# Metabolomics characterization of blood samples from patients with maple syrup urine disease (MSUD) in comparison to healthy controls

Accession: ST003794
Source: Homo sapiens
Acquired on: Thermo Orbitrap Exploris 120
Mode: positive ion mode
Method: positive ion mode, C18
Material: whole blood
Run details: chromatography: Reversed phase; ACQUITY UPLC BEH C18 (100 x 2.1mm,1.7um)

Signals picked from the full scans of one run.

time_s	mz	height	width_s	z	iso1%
28	287.9921	1.4e6	3	-	-
28	222.9879	1.3e6	2	-	-
28	292.8100	9.7e5	7	-	-
28	276.0005	9.0e5	3	-	-
28	421.9276	8.9e5	3	-	-
28	215.9643	8.7e5	6	-	-
28	155.0426	1.3e7	3	-	-
28	169.0582	1.1e7	2	1	5
28	185.0321	1.1e7	2	-	-
28	243.1830	9.1e6	2	-	-
28	203.0524	8.6e6	9	1	8
28	110.0715	8.3e6	7	-	-
28	326.0135	7.7e6	3	-	-
28	171.0165	7.1e6	3	-	-
28	367.1387	5.3e6	1	-	-
28	76.0398	4.9e6	3	-	-
28	164.0292	4.8e6	3	-	-
28	219.0264	4.4e6	5	-	-
28	363.9691	4.1e6	2	-	-
28	347.9953	3.9e6	3	-	-
28	180.0032	3.9e6	3	-	-
28	191.0401	3.6e6	3	-	-
28	245.1801	2.8e6	1	-	-
28	266.0104	2.2e6	3	-	-
28	158.0923	2.1e6	6	-	-
28	128.0319	2.0e6	4	-	-
28	123.5944	2.0e6	2	-	-
28	238.0447	1.8e6	8	-	-
28	212.0640	1.4e6	2	-	-
28	158.0213	1.2e6	2	-	-
28	354.0239	1.2e6	2	-	-
28	379.9430	1.2e6	3	-	-
28	190.0820	1.0e6	7	-	-
28	276.8359	8.8e5	7	-	-
28	361.9246	8.8e5	3	-	-
28	151.0477	8.7e5	3	-	-
28	179.9822	8.4e5	10	-	-
28	260.0268	8.4e5	4	-	-
28	112.0371	8.4e5	3	-	-
28	417.8859	8.2e5	2	-	-
28	335.9228	8.0e5	3	-	-
29	102.0553	9.8e6	2	-	-
29	134.0448	9.3e6	3	-	-
29	142.0474	6.7e6	3	-	-
29	192.0241	6.3e6	2	-	-
29	189.1344	5.7e6	2	-	-
29	341.9873	5.4e6	3	-	-
29	74.0606	4.7e6	2	-	-
29	186.0162	4.4e6	2	-	-
29	207.9980	4.3e6	3	-	-
29	221.1857	4.0e6	2	-	-
29	349.9382	2.2e6	2	-	-
29	88.0397	1.9e6	3	-	-
29	229.9799	1.9e6	3	-	-
29	234.1081	1.8e6	2	-	-
29	304.0314	1.7e6	3	-	-
29	290.1452	1.5e6	2	-	-
29	205.0679	1.5e6	3	-	-
29	327.9561	1.4e6	2	-	-
29	163.0713	1.4e6	3	-	-
29	204.0980	1.4e6	7	-	-
29	160.9200	1.3e6	11	-	-
29	338.0500	1.3e6	3	-	-
29	400.0500	1.3e6	1	-	-
29	287.9383	1.2e6	2	-	-
29	245.9537	1.2e6	7	-	-
29	311.9826	1.1e6	2	-	-
29	223.9718	1.1e6	3	-	-
29	291.1292	1.1e6	2	-	-
29	461.9455	1.1e6	2	-	-
29	303.9121	8.7e5	4	-	-
29	254.0187	8.3e5	8	-	-
29	483.9269	8.1e5	7	-	-
29	399.1438	1.4e7	2	1	15
29	365.1047	9.0e6	3	1	14
29	381.0785	5.8e6	3	1	16
29	220.0666	3.9e6	3	-	-
29	236.0404	3.8e6	3	-	-
29	113.0711	2.8e6	2	-	-
29	250.0930	2.5e6	2	-	-
29	262.1030	1.6e6	3	-	-
29	219.0472	1.6e6	3	-	-
29	329.0028	9.8e5	3	-	-
30	332.0944	5.6e6	2	-	-
30	137.0709	4.8e6	3	-	-
30	177.0868	3.2e6	3	-	-
30	144.1018	3.1e6	5	-	-
30	260.1965	2.7e6	3	-	-
30	233.0629	2.7e6	2	-	-
30	346.0402	2.2e6	2	-	-
30	298.0963	2.1e6	2	-	-
30	489.1137	2.0e6	2	-	-
30	249.0366	2.0e6	2	-	-
30	350.9849	1.7e6	8	-	-
30	549.0512	1.3e6	3	-	-
30	284.0849	1.0e6	2	-	-
30	244.1652	1.0e6	2	-	-
30	76.0221	9.8e5	2	-	-
30	173.0420	6.1e6	3	-	-
30	511.0959	4.5e6	2	-	-
30	265.1114	3.9e6	3	-	-
30	115.0368	3.2e6	5	-	-
30	431.2351	2.9e6	3	-	-
30	114.0664	2.9e6	2	-	-
30	189.0158	2.1e6	2	-	-
30	136.0482	1.8e6	2	-	-
30	235.0922	1.7e6	2	-	-
30	354.0765	1.5e6	3	-	-
30	244.6320	1.4e6	2	-	-
30	199.0687	8.9e5	3	-	-
30	255.1447	8.7e5	2	-	-
31	154.0264	5.7e6	2	-	-
31	170.0326	5.5e6	2	-	-
31	154.0586	4.0e6	2	-	-
31	160.0344	3.7e6	2	-	-
31	260.1714	3.3e6	3	-	-
31	351.0680	3.3e6	2	-	-
31	370.0510	3.2e6	5	-	-
31	317.1926	2.7e6	3	-	-
31	488.2570	2.5e6	2	-	-
31	244.0787	2.2e6	3	-	-
31	260.0527	2.0e6	2	-	-
31	144.1257	2.0e6	3	-	-
31	205.0818	1.9e6	2	-	-
31	225.1317	1.6e6	3	-	-
31	117.0679	1.5e6	5	-	-
31	161.0920	1.5e6	2	-	-
31	158.1288	1.2e6	2	-	-
31	369.2490	1.2e6	2	-	-
31	134.1176	1.1e6	2	-	-
31	191.1026	1.1e6	2	-	-
31	185.1284	1.1e6	2	-	-
31	288.2277	9.8e5	2	-	-
31	163.0752	8.6e5	2	-	-
31	383.9961	7.8e5	3	-	-
31	160.1331	9.6e6	3	-	-
31	224.1278	4.6e6	2	-	-
31	335.0942	2.2e6	3	-	-
31	369.0063	1.9e6	2	-	-
31	384.9801	1.8e6	2	-	-
31	104.0709	1.6e6	7	-	-
31	217.1657	1.5e6	2	-	-
31	402.0203	1.4e6	3	-	-
31	272.1712	1.4e6	2	-	-
31	274.1866	1.2e6	2	-	-
31	216.6172	1.2e6	2	-	-
31	686.0968	1.1e6	3	-	-
31	386.0247	1.0e6	6	-	-
31	263.0871	9.3e5	4	-	-
32	85.0288	3.9e6	5	-	-
32	230.1860	3.1e6	2	-	-
32	173.0920	3.0e6	3	-	-
32	187.1076	2.7e6	5	-	-
32	386.0463	2.2e6	4	-	-
32	194.1174	2.0e6	3	-	-
32	217.0680	1.6e6	6	-	-
32	322.0545	1.5e6	3	-	-
32	408.0284	1.3e6	2	-	-
32	162.0748	1.3e6	5	-	-
32	282.1193	1.2e6	2	-	-
32	304.1607	1.1e6	3	-	-
32	87.0445	1.0e6	3	-	-
32	104.1144	9.5e5	5	-	-
32	205.1194	9.5e5	4	-	-
32	158.1175	8.6e5	5	-	-
32	90.9771	7.1e6	5	-	-
32	162.0501	3.4e6	3	-	-
32	156.0421	3.3e6	7	-	-
32	178.0239	2.4e6	3	-	-
32	241.1542	2.3e6	5	-	-
32	374.0360	1.8e6	6	-	-
32	390.0100	1.6e6	6	-	-
32	248.1489	1.0e6	5	-	-
32	290.8127	9.5e5	8	-	-
32	194.9665	8.2e5	5	-	-
32	140.0681	5.4e6	6	-	-
32	136.0756	4.5e6	2	-	-
32	181.0095	2.6e6	5	-	-
32	196.9835	1.9e6	5	-	-
32	176.8939	1.2e6	11	-	-
32	274.8387	1.1e6	3	-	-
32	129.1023	8.3e5	8	-	-
32	209.9960	8.1e5	7	-	-
33	347.9954	3.1e6	4	-	-
33	313.0512	1.0e6	6	-	-
33	276.0007	8.9e5	3	-	-
33	218.1384	5.5e6	5	1	12
33	278.8803	4.1e6	6	-	-
33	164.0082	2.8e6	10	-	-
33	294.8542	2.5e6	5	-	-
33	367.1387	2.3e6	4	-	-
33	152.0317	1.9e6	6	-	-
33	194.0220	1.5e6	6	-	-
33	184.0633	1.1e6	4	-	-
33	221.1857	1.0e6	2	-	-
33	216.8804	9.8e5	8	-	-
33	352.8125	8.2e5	9	-	-
34	122.0271	1.1e7	2	-	-
34	135.0028	9.2e6	8	-	-
34	80.0500	9.0e6	7	-	-
